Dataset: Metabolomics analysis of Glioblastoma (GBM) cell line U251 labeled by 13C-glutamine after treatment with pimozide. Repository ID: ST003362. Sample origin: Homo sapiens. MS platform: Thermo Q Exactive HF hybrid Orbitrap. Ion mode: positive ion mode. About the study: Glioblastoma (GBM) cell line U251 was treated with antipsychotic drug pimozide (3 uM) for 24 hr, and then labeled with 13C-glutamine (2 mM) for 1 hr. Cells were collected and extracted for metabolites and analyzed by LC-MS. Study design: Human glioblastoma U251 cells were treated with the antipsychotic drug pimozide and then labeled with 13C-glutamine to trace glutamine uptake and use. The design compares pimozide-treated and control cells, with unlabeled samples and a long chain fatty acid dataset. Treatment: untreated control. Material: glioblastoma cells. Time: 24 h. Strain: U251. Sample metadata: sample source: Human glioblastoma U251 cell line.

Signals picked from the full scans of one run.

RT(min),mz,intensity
6.85,392.915,3.8e6
6.85,474.918,3.5e6
6.85,502.950,2.5e6
6.85,434.962,2.4e6
6.85,556.920,2.1e6
6.85,570.936,1.8e6
6.85,310.912,1.8e6
6.85,460.902,1.5e6
6.85,542.906,1.5e6
6.85,64.016,1.4e6
6.85,624.906,1.2e6
6.85,366.974,1.1e6
6.86,60.056,2.6e6
6.87,170.032,6.8e6
6.87,129.138,1.4e6
6.87,133.074,1.2e6
6.87,132.076,1.0e8
6.87,192.014,1.3e6
6.87,154.058,1.5e7
6.87,136.048,7.3e6
6.87,146.165,8.5e6
6.87,176.040,5.7e6
6.89,203.223,1.1e7
6.90,169.985,4.7e6
6.90,126.022,4.2e6
6.90,251.988,1.2e6
6.90,90.055,3.3e6
6.90,148.004,2.3e6
6.91,134.019,7.5e6
6.91,284.009,2.2e6
6.91,64.016,1.4e6
6.91,269.992,1.3e6
6.92,232.016,1.4e6
6.93,382.006,1.3e6
6.93,164.029,1.8e7
6.93,120.065,7.0e6
6.93,300.003,2.6e6
6.93,314.019,4.0e6
6.93,246.032,2.4e6
6.93,328.035,1.5e6
6.93,396.022,1.3e6
6.95,280.091,6.3e7
6.95,258.109,3.0e7
6.95,348.078,1.4e7
6.95,296.065,5.4e6
6.95,430.081,2.3e6
6.95,362.925,1.2e6
6.95,104.107,1.0e7
6.95,362.094,9.3e6
6.95,416.066,1.8e6
6.96,376.941,5.6e6
6.96,554.962,3.7e6
6.96,622.949,2.5e6
6.96,608.935,2.1e6
6.96,594.919,1.2e6
6.96,240.967,6.6e7
6.96,226.951,3.3e7
6.96,322.969,1.6e7
6.96,390.957,1.2e7
6.96,540.948,4.0e6
6.96,444.929,2.4e6
6.96,104.070,1.9e6
6.96,526.932,2.5e6
6.97,458.944,6.0e6
6.99,129.066,4.8e6
6.99,64.016,1.8e6
7.00,704.951,1.2e6
7.00,404.972,1.2e7
7.00,336.985,1.1e7
7.00,308.954,8.5e6
7.00,472.960,8.2e6
7.00,486.976,6.1e6
7.00,418.988,6.0e6
7.00,360.063,2.6e6
7.00,500.992,2.6e6
7.00,255.986,2.4e6
7.00,433.004,1.3e6
7.00,690.935,1.3e6
7.00,169.058,1.4e6
7.01,212.031,1.3e6
7.01,174.075,2.8e7
7.01,135.066,1.1e7
7.01,157.048,1.6e6
7.01,88.058,1.2e6
7.01,104.992,6.4e7
7.01,90.976,5.8e7
7.01,172.979,3.6e7
7.01,186.995,2.9e7
7.01,158.964,1.2e7
7.01,332.031,4.9e6
7.01,414.034,3.0e6
7.01,496.038,2.2e6
7.01,568.978,2.2e6
7.01,636.965,1.8e6
7.01,294.938,1.6e6
7.01,564.024,1.4e6
7.01,482.022,1.4e6
7.01,578.040,1.3e6
7.01,196.057,3.5e7
7.01,152.093,2.0e7
7.01,268.998,9.1e6
7.01,346.047,7.2e6
7.01,278.060,7.0e6
7.01,264.044,5.1e6
7.01,428.050,3.0e6
7.01,351.001,2.9e6
7.01,156.064,2.4e6
7.01,191.040,2.0e6
7.01,510.053,1.4e6
7.02,254.982,4.3e7
7.03,64.016,1.9e6
7.11,162.076,1.2e6
7.13,269.993,3.9e6
7.13,255.976,2.0e6
7.13,284.009,1.7e6
7.14,120.003,1.2e7
7.14,76.039,3.5e6
7.14,374.036,7.6e6
7.14,456.039,2.2e6
7.14,379.053,1.9e6
7.14,524.027,1.1e6
7.14,308.090,1.3e7
7.14,330.072,1.3e7
7.14,352.054,8.0e6
7.14,313.107,3.4e6
7.14,335.089,3.1e6
7.14,442.024,2.0e6
7.14,357.071,2.0e6
7.15,90.055,1.9e6
7.18,285.055,2.1e6
7.18,225.034,3.0e6
7.18,271.040,2.4e6
7.18,203.052,6.0e6
7.25,150.013,7.4e6
7.25,106.050,5.2e6
7.26,153.077,5.0e7
7.26,197.041,2.0e7
7.26,192.024,1.6e7
7.26,219.023,8.2e6
7.26,130.050,6.7e6
7.26,214.006,6.6e6
7.26,151.070,5.2e6
7.26,175.059,3.0e6
7.26,195.034,2.3e6
7.26,170.042,2.2e6
7.26,287.010,2.2e6
7.26,366.075,1.9e6
7.26,296.009,1.7e6
7.26,154.058,1.4e6
7.26,213.015,1.2e6
7.27,148.060,3.6e7
7.27,135.066,8.9e6
7.27,88.058,3.6e6
7.27,301.025,2.3e6
7.27,106.068,1.7e6
7.27,388.057,1.6e6
7.27,152.074,1.6e6
7.27,281.993,1.6e6
7.27,371.092,1.4e6
7.27,102.055,1.2e6
7.27,84.044,1.2e6
7.34,664.115,1.4e6
7.36,123.055,1.2e6
7.39,322.076,3.5e6
7.39,344.058,2.3e6
7.42,206.055,1.4e7
7.42,185.076,2.8e6
7.42,228.037,2.0e6
7.42,222.029,1.8e6
7.43,184.073,5.0e7
7.43,178.008,2.4e6
7.43,182.022,1.3e6
7.43,134.044,6.3e6
7.43,138.058,3.8e6
7.49,203.150,1.7e6
7.51,132.076,4.5e6
7.53,212.043,3.7e7
7.53,216.014,5.9e6
7.53,234.025,5.2e6
7.53,237.996,2.8e6
7.63,242.641,1.2e6
7.66,608.088,3.9e6
7.66,630.068,1.6e6
7.71,277.139,2.4e6
7.75,142.948,5.3e6
7.76,240.924,1.2e6
7.77,98.984,1.4e6
7.82,399.143,2.4e6
7.85,122.081,8.6e6
7.87,189.159,1.9e6
7.87,223.074,2.0e6
8.01,613.156,1.3e6
8.02,307.082,2.6e6
8.02,309.591,1.3e6
8.03,259.021,2.2e6
8.43,341.002,1.3e6
8.54,147.112,2.8e7
8.54,130.086,1.1e7
8.54,169.094,1.9e6
8.64,178.058,3.5e6
8.64,156.076,3.9e7
8.64,110.071,5.3e6
8.66,203.223,9.3e6
8.68,175.119,6.6e7
9.12,224.128,6.7e6
9.12,123.080,5.5e6
9.12,158.154,1.4e6
9.13,268.104,2.6e6
9.17,173.078,2.0e6
9.17,151.096,1.5e6
9.31,194.117,7.3e6
9.31,188.175,3.2e6
9.38,166.086,7.8e7
9.38,120.081,3.0e7
9.38,103.054,2.7e6
9.39,508.002,1.3e6
9.46,156.138,2.3e6
9.53,98.975,2.4e6
9.56,151.096,1.6e6
9.58,173.078,1.9e6
9.61,139.098,1.8e6
9.64,271.074,1.3e6
9.71,234.181,2.0e6
9.79,199.001,1.4e6
9.79,157.974,1.2e6
9.84,263.096,1.4e6
10.05,138.091,1.2e6
10.08,60.044,4.0e6
10.09,461.210,2.2e7
10.09,202.107,1.5e6
10.09,220.117,1.1e8
10.09,278.171,1.8e6
10.09,242.099,5.7e7
10.09,258.073,8.9e6
10.10,195.122,1.3e7
10.10,212.149,1.7e6
10.23,217.104,2.3e6
10.24,232.154,1.5e6
10.39,232.154,1.5e7
10.41,122.081,3.3e6
10.50,142.035,3.7e6
10.50,165.051,2.3e6
10.51,202.056,2.0e6
10.54,161.029,1.3e6
10.65,184.045,3.9e6
10.66,124.024,2.5e6
10.69,72.081,2.5e7
10.71,89.107,2.1e7
10.74,157.170,2.0e6
10.81,188.070,5.8e6
10.81,206.100,1.3e6
10.82,205.097,1.0e7
10.86,298.096,5.4e6
10.87,261.130,1.3e6
10.87,256.175,7.4e6
10.88,239.148,1.3e7
11.21,227.175,4.1e6
11.21,136.073,2.2e6
11.22,114.091,2.3e8
11.39,129.138,4.5e6
11.47,146.165,4.6e7
11.49,300.201,1.0e7
11.49,283.174,2.7e6
11.50,112.112,1.7e6
11.89,246.169,5.6e6
12.01,122.081,3.0e6
12.03,161.596,7.5e6
12.04,161.099,4.6e6
12.04,118.086,1.7e6
12.05,320.188,4.1e7
12.05,160.598,2.4e7
12.05,344.227,3.7e6
12.06,246.170,1.8e6
12.24,828.086,1.2e6
12.51,419.315,1.5e6
12.54,388.253,1.4e6
12.58,680.476,1.5e6
12.62,130.159,3.4e6
12.62,193.143,2.6e6
12.63,215.125,1.5e6
12.79,61.028,1.6e6
12.86,296.170,2.7e6
13.27,142.122,1.5e6
13.27,170.117,6.8e6
13.27,188.128,4.5e6
13.28,210.110,7.8e6
14.15,183.101,1.5e6
14.15,123.080,1.2e6
14.16,165.091,1.9e6
14.35,204.105,2.4e6
14.62,217.107,2.6e6
14.63,251.185,6.3e6
15.19,163.133,5.9e6
15.19,180.159,1.3e6
15.20,274.164,2.1e6
15.32,236.112,1.3e7
15.32,159.065,4.2e6
15.57,235.154,1.2e6
15.91,214.122,9.3e6
15.97,198.149,3.5e6
15.97,238.141,3.1e6
15.97,216.159,2.6e6
16.03,171.149,4.7e6
16.24,214.122,5.2e6
16.25,239.127,1.2e6
16.32,254.175,1.2e6
16.47,228.138,1.2e6
16.62,252.156,3.7e6
16.62,212.164,2.7e6
16.62,230.175,3.0e6
16.69,158.190,3.5e6
16.72,232.136,1.2e6
16.73,231.133,2.5e6
16.78,258.169,1.6e6
17.00,109.101,1.9e6
17.14,244.190,2.9e7
17.14,226.180,2.0e7
17.14,266.172,1.7e7
17.17,230.175,4.8e6
17.17,195.138,3.5e6
17.17,213.148,2.2e6
17.31,211.132,1.6e6
17.37,246.152,1.9e6
17.53,264.232,4.1e6
17.61,261.109,2.5e6
17.64,123.080,4.3e6
17.65,239.164,6.2e6
17.67,205.143,2.0e6
17.67,302.195,1.3e6
17.67,158.154,1.1e6
17.85,192.138,5.1e6
17.86,228.195,7.2e6
17.86,250.177,4.2e6
17.88,221.117,2.3e6
17.99,172.169,5.3e6
18.06,158.154,3.1e7
18.11,109.101,2.4e6
18.12,272.185,2.9e6
18.12,255.159,2.7e6
18.13,225.196,1.7e6
18.13,123.080,1.2e6
18.19,172.169,1.2e6
18.24,249.206,1.9e6
18.27,255.157,2.6e6
18.31,294.227,1.3e6
18.40,172.169,1.4e6
18.53,256.190,1.3e6
18.53,239.164,1.2e6
18.67,255.195,2.7e6
18.70,398.240,1.4e6
18.71,393.285,5.6e7
18.71,376.258,9.3e6
18.71,421.316,1.4e6
18.84,318.190,4.9e6
18.87,172.169,1.9e6
18.98,304.299,1.4e6
19.04,186.185,4.1e6
19.15,244.227,1.8e6
19.15,227.200,5.9e6
19.15,249.182,1.2e6
19.25,214.253,9.0e6
19.33,209.153,1.6e6
19.44,306.263,2.6e6
19.45,354.284,1.1e6
19.76,267.172,1.9e6
19.79,297.242,1.4e6
19.82,325.142,1.3e6
19.95,294.205,2.3e6
20.03,365.135,1.7e6
20.12,313.143,6.7e6
20.12,335.124,3.1e6
20.12,149.023,1.6e6
20.12,351.098,1.2e6
20.27,269.247,2.9e6
20.27,291.229,1.3e6
20.28,226.951,1.5e6
20.29,279.158,6.1e6
20.29,149.023,3.7e6
20.29,301.140,2.4e6
20.96,228.232,2.8e6
21.03,297.239,1.5e6
21.04,336.310,4.0e6
21.04,380.336,1.1e6
21.56,393.296,1.9e7
21.56,388.341,4.9e6
21.56,371.314,1.2e7
22.11,144.982,4.2e7
22.11,156.138,2.1e7
22.11,69.045,1.2e7
22.11,122.096,1.1e7
22.11,74.096,7.8e6
22.11,136.061,7.5e6
22.11,103.955,7.5e6
22.11,102.127,7.0e6
22.11,194.117,6.4e6
22.11,101.071,6.2e6
22.11,124.087,5.9e6
22.11,216.922,4.4e6
22.11,80.948,3.5e6
22.11,121.966,3.2e6
